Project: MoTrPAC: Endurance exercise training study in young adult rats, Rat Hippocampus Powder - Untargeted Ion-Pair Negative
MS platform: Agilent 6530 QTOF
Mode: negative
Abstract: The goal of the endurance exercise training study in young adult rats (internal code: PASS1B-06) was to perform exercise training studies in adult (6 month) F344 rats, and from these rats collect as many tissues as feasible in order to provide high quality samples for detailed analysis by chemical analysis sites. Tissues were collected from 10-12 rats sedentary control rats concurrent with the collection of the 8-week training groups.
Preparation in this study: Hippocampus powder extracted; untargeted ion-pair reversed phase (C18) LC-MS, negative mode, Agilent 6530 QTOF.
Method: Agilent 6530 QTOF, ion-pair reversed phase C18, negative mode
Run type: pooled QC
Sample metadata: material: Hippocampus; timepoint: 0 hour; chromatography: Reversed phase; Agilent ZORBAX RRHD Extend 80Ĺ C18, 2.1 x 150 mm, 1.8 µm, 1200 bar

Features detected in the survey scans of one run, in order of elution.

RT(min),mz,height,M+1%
14.41,1054.023,1.6e3,-
14.41,390.304,1.4e3,-
14.41,440.148,1.4e3,-
14.41,407.257,1.4e3,-
14.41,632.264,1.3e3,-
14.41,986.022,1.3e3,-
14.41,960.014,1.2e3,-
14.41,469.273,1.1e3,-
14.41,551.306,1.1e3,-
14.41,1188.173,9.9e2,-
14.43,130.942,3.4e3,-
14.43,379.149,3.1e3,-
14.43,1146.905,2.4e3,-
14.43,787.233,2.1e3,-
14.43,1112.019,2.0e3,-
14.43,1151.014,2.0e3,-
14.43,1062.011,1.9e3,78
14.43,957.182,1.9e3,-
14.43,1175.010,1.8e3,-
14.43,1188.026,1.8e3,-
14.43,1170.030,1.8e3,-
14.43,1008.013,1.7e3,-
14.43,1153.027,1.6e3,-
14.43,1104.028,1.6e3,-
14.43,1018.018,1.6e3,-
14.43,966.008,1.4e3,67
14.43,1057.015,1.3e3,-
14.43,618.285,1.3e3,-
14.43,978.990,1.1e3,-
14.43,1031.019,1.0e3,-
14.43,924.007,1.0e3,-
14.43,958.995,1.0e3,-
14.45,1088.016,2.0e3,-
14.45,872.206,1.9e3,52
14.45,1196.026,1.9e3,-
14.45,998.012,1.8e3,-
14.45,617.278,1.8e3,-
14.45,1134.021,1.8e3,78
14.45,1042.154,1.8e3,-
14.45,498.281,1.8e3,-
14.45,1127.126,1.6e3,-
14.45,955.988,1.5e3,-
14.45,574.292,1.4e3,-
14.45,469.017,1.4e3,-
14.45,554.285,1.4e3,-
14.45,402.287,1.0e3,-
14.46,976.959,3.0e3,-
14.46,1061.931,2.7e3,-
14.46,1190.032,1.9e3,-
14.46,1052.017,1.9e3,-
14.46,1084.020,1.8e3,-
14.46,1082.023,1.8e3,-
14.46,1121.009,1.8e3,-
14.46,1198.039,1.7e3,-
14.46,512.294,1.6e3,-
14.46,1066.026,1.6e3,-
14.46,1046.015,1.5e3,85
14.46,1020.013,1.4e3,-
14.46,970.014,1.3e3,-
14.46,965.018,1.2e3,-
14.46,939.013,1.1e3,92
14.46,918.000,1.1e3,-
14.48,472.328,2.4e3,-
14.48,801.968,2.0e3,-
14.48,475.310,1.9e3,-
14.48,1026.014,1.9e3,-
14.48,1181.017,1.8e3,-
14.48,1090.025,1.8e3,-
14.48,1148.026,1.8e3,-
14.48,1194.029,1.7e3,-
14.48,1074.020,1.6e3,-
14.48,1058.017,1.6e3,-
14.48,984.989,1.5e3,76
14.48,1012.020,1.5e3,70
14.48,1054.008,1.5e3,-
14.48,1149.005,1.4e3,-
14.48,952.005,1.3e3,-
14.48,638.048,1.2e3,61
14.48,504.372,1.2e3,-
14.48,553.993,1.2e3,-
14.48,1067.015,1.1e3,-
14.48,920.012,1.0e3,-
14.50,484.266,3.7e3,-
14.50,496.301,2.7e3,-
14.50,1076.013,1.9e3,-
14.50,1096.017,1.8e3,-
14.50,1126.023,1.8e3,-
14.50,1122.029,1.8e3,-
14.50,1094.038,1.7e3,-
14.50,1012.008,1.5e3,71
14.50,1122.995,1.4e3,-
14.50,1000.023,1.4e3,-
14.50,491.313,1.3e3,-
14.50,493.326,1.2e3,-
14.50,1175.029,1.1e3,-
14.50,115.918,1.1e3,-
14.50,893.994,1.0e3,-
14.51,1038.006,2.0e3,-
14.51,1154.026,1.9e3,-
14.51,1128.032,1.9e3,-
14.51,1168.029,1.8e3,-
14.51,1162.025,1.8e3,-
14.51,994.018,1.7e3,53
14.51,495.322,1.1e3,-
14.51,1113.024,1.0e3,-
14.53,741.792,3.8e3,-
14.53,486.867,1.8e3,-
14.53,1016.016,1.8e3,-
14.53,205.156,1.7e3,-
14.53,953.023,1.7e3,-
14.53,1160.027,1.6e3,-
14.53,1078.015,1.6e3,-
14.53,1171.027,1.4e3,-
14.53,868.049,1.3e3,-
14.53,1000.007,1.3e3,-
14.53,1183.026,1.2e3,-
14.53,1027.013,1.1e3,-
14.53,954.015,1.1e3,-
14.53,1143.018,9.7e2,-
14.53,989.015,9.7e2,-
14.55,911.743,4.0e3,-
14.55,663.298,2.9e3,48
14.55,388.238,2.0e3,-
14.55,685.271,2.0e3,-
14.55,1138.028,1.9e3,52
14.55,1010.010,1.6e3,-
14.55,231.942,1.6e3,-
14.55,1150.034,1.5e3,-
14.55,498.292,1.5e3,-
14.55,485.271,1.2e3,-
14.55,574.302,1.2e3,-
14.55,910.987,1.1e3,-
14.55,968.020,1.1e3,-
14.55,100.932,1.0e3,-
14.56,309.169,3.3e3,-
14.56,1186.043,1.9e3,-
14.56,1158.026,1.9e3,-
14.56,573.305,1.9e3,-
14.56,1120.022,1.7e3,-
14.56,1044.011,1.4e3,-
14.56,1163.004,1.3e3,-
14.56,1137.009,1.2e3,-
14.56,540.278,1.1e3,-
14.58,1172.032,1.9e3,-
14.58,1160.042,1.7e3,-
14.58,471.996,1.7e3,-
14.58,387.021,1.3e3,-
14.58,573.367,1.1e3,-
14.60,586.316,1.9e3,-
14.60,632.268,1.6e3,-
14.60,132.921,1.4e3,-
14.60,964.008,1.3e3,52
14.60,822.024,1.3e3,-
14.60,1185.032,1.0e3,-
14.61,985.220,3.1e3,-
14.61,1160.932,3.1e3,-
14.61,494.289,2.4e3,-
14.61,279.161,2.0e3,-
14.61,554.293,1.8e3,-
14.61,1188.041,1.7e3,-
14.61,907.003,1.5e3,66
14.61,512.301,1.4e3,-
14.61,1036.018,1.3e3,-
14.61,374.160,1.3e3,-
14.61,551.313,1.2e3,-
14.61,1165.003,1.2e3,-
14.61,1191.029,1.0e3,-
14.61,557.169,1.0e3,-
14.63,745.462,3.8e3,61
14.63,518.263,2.8e3,-
14.63,478.144,1.9e3,-
14.63,505.338,1.8e3,-
14.63,901.247,1.7e3,-
14.63,731.297,1.7e3,-
14.63,469.022,1.5e3,-
14.63,1173.039,1.0e3,-
14.65,557.421,3.5e3,-
14.65,227.200,3.1e3,-
14.65,494.323,2.8e3,-
14.65,1155.171,2.0e3,-
14.65,992.007,1.6e3,-
14.65,563.118,1.6e3,-
14.65,1192.022,1.5e3,-
14.65,565.328,1.4e3,-
14.65,323.164,1.3e3,-
14.65,515.290,1.2e3,-
14.66,544.271,3.2e3,-
14.66,567.096,2.4e3,-
14.66,1070.198,2.4e3,-
14.66,353.197,2.3e3,-
14.66,554.450,2.0e3,-
14.66,824.550,2.0e3,-
14.66,822.599,1.5e3,79
14.66,806.617,1.4e3,-
14.66,1116.032,1.3e3,-
14.66,1156.032,1.3e3,-
14.66,1000.009,1.1e3,-
14.66,553.999,1.1e3,-
14.66,527.324,1.1e3,-
14.66,689.320,1.1e3,-
